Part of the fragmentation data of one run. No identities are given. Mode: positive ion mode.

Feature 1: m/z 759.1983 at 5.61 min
184.0731 ... 56;
281.0500 ... 86;
282.0516 ... 69;
341.0041 ... 38;
355.0735 ... 78;
371.0912 ... 53;
445.1237 ... 58;
503.0938 ... 100;
741.1665 ... 75;
741.2088 ... 75

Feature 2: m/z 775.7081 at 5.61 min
184.0710 ... 49;
281.0533 ... 33;
297.0852 ... 32;
341.0097 ... 32;
355.0687 ... 100;
371.0959 ... 89;
429.0889 ... 61;
445.1179 ... 83;
503.1119 ... 67;
741.1944 ... 83

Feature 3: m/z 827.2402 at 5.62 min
69.0474 ... 14;
184.0733 ... 14;
792.1519 ... 3;
808.5821 ... 31;
809.5726 ... 8;
809.6039 ... 10;
827.2386 ... 100

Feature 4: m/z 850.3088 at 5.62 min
88.0727 ... 1;
88.1137 ... 36;
88.1233 ... 12;
184.0727 ... 4;
355.0671 ... 10;
371.0953 ... 8;
429.0876 ... 5;
752.5290 ... 14;
850.2977 ... 100

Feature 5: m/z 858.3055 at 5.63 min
100.1143 ... 13;
534.9636 ... 30;
596.9554 ... 5;
596.9855 ... 17;
673.0578 ... 9;
685.0365 ... 13;
685.0786 ... 12;
798.1389 ... 14;
798.1697 ... 10;
858.3044 ... 100

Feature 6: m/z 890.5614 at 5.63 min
327.2874 ... 7;
613.5182 ... 100;
786.5068 ... 2;
873.5317 ... 4;
873.5579 ... 11;
890.5703 ... 19

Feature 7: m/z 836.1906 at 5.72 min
281.0515 ... 8;
355.0661 ... 29;
371.1008 ... 12;
474.9975 ... 10;
505.1008 ... 8;
563.0696 ... 12;
579.0984 ... 10;
778.5256 ... 8;
801.1660 ... 39;
836.1985 ... 100

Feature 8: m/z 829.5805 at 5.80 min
184.0730 ... 34;
645.4875 ... 12;
646.4803 ... 70;
666.5048 ... 6;
732.5352 ... 12;
743.5505 ... 13;
756.5607 ... 57;
770.4799 ... 100;
790.3930 ... 26;
798.5168 ... 20

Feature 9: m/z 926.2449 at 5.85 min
223.0622 ... 4;
281.0508 ... 6;
297.0786 ... 4;
341.0179 ... 6;
355.0671 ... 35;
371.0992 ... 23;
429.0858 ... 21;
445.1165 ... 16;
521.1128 ... 4;
926.2435 ... 100

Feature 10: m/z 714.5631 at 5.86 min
184.0719 ... 44;
502.4943 ... 4;
520.5155 ... 4;
542.4879 ... 18;
573.4756 ... 16;
573.5046 ... 8;
666.4769 ... 41;
685.0209 ... 6;
703.5676 ... 100;
714.5554 ... 68

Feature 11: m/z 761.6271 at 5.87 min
184.0728 ... 22;
703.5699 ... 100;
761.6251 ... 12

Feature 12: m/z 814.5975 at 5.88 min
184.0724 ... 14;
756.5491 ... 100;
814.6057 ... 24

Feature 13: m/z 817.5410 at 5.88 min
59.0616 ... 3;
179.1012 ... 9;
219.1762 ... 23;
235.1695 ... 5;
519.2803 ... 6;
744.4492 ... 48;
759.5635 ... 7;
786.5499 ... 6;
817.5339 ... 100

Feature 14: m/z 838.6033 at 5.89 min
184.0732 ... 13;
341.0234 ... 2;
355.0678 ... 4;
579.1063 ... 2;
581.0943 ... 3;
778.5099 ... 4;
780.5506 ... 100;
803.1719 ... 2;
838.6022 ... 20

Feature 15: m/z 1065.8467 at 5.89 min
184.0715 ... 19;
666.4609 ... 3;
666.4912 ... 16;
703.5732 ... 96;
725.5580 ... 52;
725.5956 ... 9;
726.5590 ... 7;
782.5554 ... 17;
806.5873 ... 10;
1065.8441 ... 100

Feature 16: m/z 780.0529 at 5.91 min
184.0727 ... 100;
357.0671 ... 5;
358.0694 ... 4;
596.4696 ... 7;
596.4891 ... 7;
720.4532 ... 19;
720.4769 ... 5;
749.0220 ... 9;
761.5811 ... 9;
762.0388 ... 7

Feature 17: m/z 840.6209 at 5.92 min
184.0739 ... 12;
782.5676 ... 100;
840.6193 ... 19

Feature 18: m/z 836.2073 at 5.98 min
355.0688 ... 33;
371.1028 ... 19;
429.0884 ... 12;
489.0508 ... 13;
505.0872 ... 13;
563.0723 ... 13;
579.1011 ... 16;
653.1207 ... 26;
801.1617 ... 21;
836.2006 ... 100

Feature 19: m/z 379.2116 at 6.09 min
149.0237 ... 33;
172.9442 ... 24;
198.9601 ... 15;
214.9551 ... 100;
256.9608 ... 35;
256.9990 ... 9;
258.9440 ... 12;
258.9627 ... 29;
337.0155 ... 10;
369.7767 ... 7

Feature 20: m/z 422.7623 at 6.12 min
86.1021 ... 3;
163.0204 ... 6;
233.0858 ... 9;
283.2670 ... 10;
295.2209 ... 8;
367.1964 ... 100;
422.7602 ... 37

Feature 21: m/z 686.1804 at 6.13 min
223.0631 ... 13;
266.9979 ... 11;
281.0505 ... 21;
297.0835 ... 10;
299.0640 ... 4;
355.0688 ... 100;
371.0998 ... 74;
373.0804 ... 7;
429.0880 ... 14;
686.1782 ... 90

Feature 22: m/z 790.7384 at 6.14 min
184.0734 ... 43;
369.3525 ... 98;
386.3749 ... 8;
387.3675 ... 5;
404.3916 ... 35;
649.5114 ... 3;
649.5295 ... 4;
732.5510 ... 100;
751.5739 ... 5;
788.0428 ... 2

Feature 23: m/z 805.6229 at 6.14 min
184.0742 ... 57;
414.2776 ... 11;
600.5051 ... 9;
621.4711 ... 14;
621.4963 ... 12;
622.4913 ... 65;
745.4717 ... 16;
746.4808 ... 95;
782.5703 ... 21;
805.6198 ... 100

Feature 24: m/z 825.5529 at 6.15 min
184.0743 ... 51;
478.2898 ... 10;
478.3279 ... 100;
550.3256 ... 93;
623.4806 ... 9;
623.5035 ... 34;
661.4135 ... 6;
697.4241 ... 20;
785.4380 ... 4;
806.5776 ... 69

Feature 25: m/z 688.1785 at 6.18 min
281.0520 ... 15;
283.0487 ... 12;
355.0694 ... 32;
356.0702 ... 20;
357.0677 ... 42;
371.1002 ... 22;
372.1008 ... 12;
373.0989 ... 31;
431.0872 ... 10;
688.1799 ... 100

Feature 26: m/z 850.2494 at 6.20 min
281.0514 ... 25;
297.0827 ... 11;
341.0183 ... 27;
355.0700 ... 100;
371.1014 ... 82;
429.0884 ... 46;
445.1196 ... 52;
503.1064 ... 16;
815.2112 ... 38;
850.2468 ... 91

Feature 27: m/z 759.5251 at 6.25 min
86.0981 ... 3;
125.0003 ... 8;
184.0733 ... 100;
185.0761 ... 42;
496.3383 ... 3;
497.3405 ... 3;
757.1324 ... 13

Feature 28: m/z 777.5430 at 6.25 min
184.0748 ... 9;
478.3326 ... 14;
502.3292 ... 21;
575.5037 ... 10;
649.4261 ... 8;
737.4416 ... 5;
758.5711 ... 4;
759.5716 ... 15;
760.5727 ... 5;
777.5405 ... 100

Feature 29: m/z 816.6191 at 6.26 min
184.0732 ... 13;
758.5666 ... 100;
816.6169 ... 18

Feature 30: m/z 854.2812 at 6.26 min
355.0701 ... 49;
356.0705 ... 49;
357.0669 ... 100;
358.0679 ... 38;
371.1000 ... 34;
372.1012 ... 37;
373.0985 ... 70;
431.0876 ... 39;
447.1168 ... 42;
819.2073 ... 85

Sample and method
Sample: run type: pooled QC
Project: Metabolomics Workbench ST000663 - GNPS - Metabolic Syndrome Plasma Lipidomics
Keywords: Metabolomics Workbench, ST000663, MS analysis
